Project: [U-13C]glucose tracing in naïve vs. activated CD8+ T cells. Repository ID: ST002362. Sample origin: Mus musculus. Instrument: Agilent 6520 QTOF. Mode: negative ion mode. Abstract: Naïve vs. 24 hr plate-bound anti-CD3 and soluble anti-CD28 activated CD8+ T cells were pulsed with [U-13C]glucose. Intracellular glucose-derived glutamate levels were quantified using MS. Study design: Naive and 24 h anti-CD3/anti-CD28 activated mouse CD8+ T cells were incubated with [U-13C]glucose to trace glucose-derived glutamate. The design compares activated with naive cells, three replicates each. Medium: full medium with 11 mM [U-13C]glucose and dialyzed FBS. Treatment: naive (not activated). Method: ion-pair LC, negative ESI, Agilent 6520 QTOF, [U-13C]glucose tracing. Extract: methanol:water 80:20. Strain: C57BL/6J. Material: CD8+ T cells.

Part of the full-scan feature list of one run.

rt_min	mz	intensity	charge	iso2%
7.25	248.964	1.3e3	-	-
7.25	336.886	1.4e3	-	-
7.25	198.917	1.4e3	-	-
7.25	232.942	1.3e3	-	-
7.25	174.949	1.2e3	-	-
7.26	176.935	2.5e3	-	-
7.26	336.883	1.3e3	-	-
7.26	154.928	1.9e3	-	-
7.26	221.052	1.6e3	-	-
7.26	154.027	1.4e3	-	-
7.27	124.007	1.4e3	-	-
7.29	372.076	1.2e3	-	-
7.29	394.060	1.2e3	-	-
7.29	451.123	1.1e3	-	-
7.31	649.074	1.7e3	-	-
7.32	412.035	3.2e3	-	-
7.32	272.007	2.3e3	-	-
7.32	431.985	1.9e3	-	-
7.32	453.963	1.1e3	-	-
7.33	585.167	2.7e3	-	-
7.33	571.042	2.5e3	1	-
7.33	549.062	1.6e3	-	-
7.33	607.148	1.6e3	-	-
7.33	283.043	1.1e3	-	-
7.33	360.068	2.1e3	-	-
7.33	766.156	1.2e3	-	-
7.33	688.126	1.2e3	-	-
7.33	390.046	1.1e3	-	-
7.33	474.130	1.2e3	-	-
7.34	411.107	1.2e3	-	-
7.35	551.232	1.5e3	-	-
7.35	568.204	1.1e3	-	-
7.35	397.114	2.4e3	-	-
7.37	378.009	1.1e3	-	-
7.37	248.966	1.4e3	-	-
7.38	229.068	2.6e3	-	-
7.38	296.051	1.5e3	-	-
7.38	357.045	1.1e3	-	-
7.39	220.033	2.1e3	-	-
7.40	399.992	1.2e3	-	-
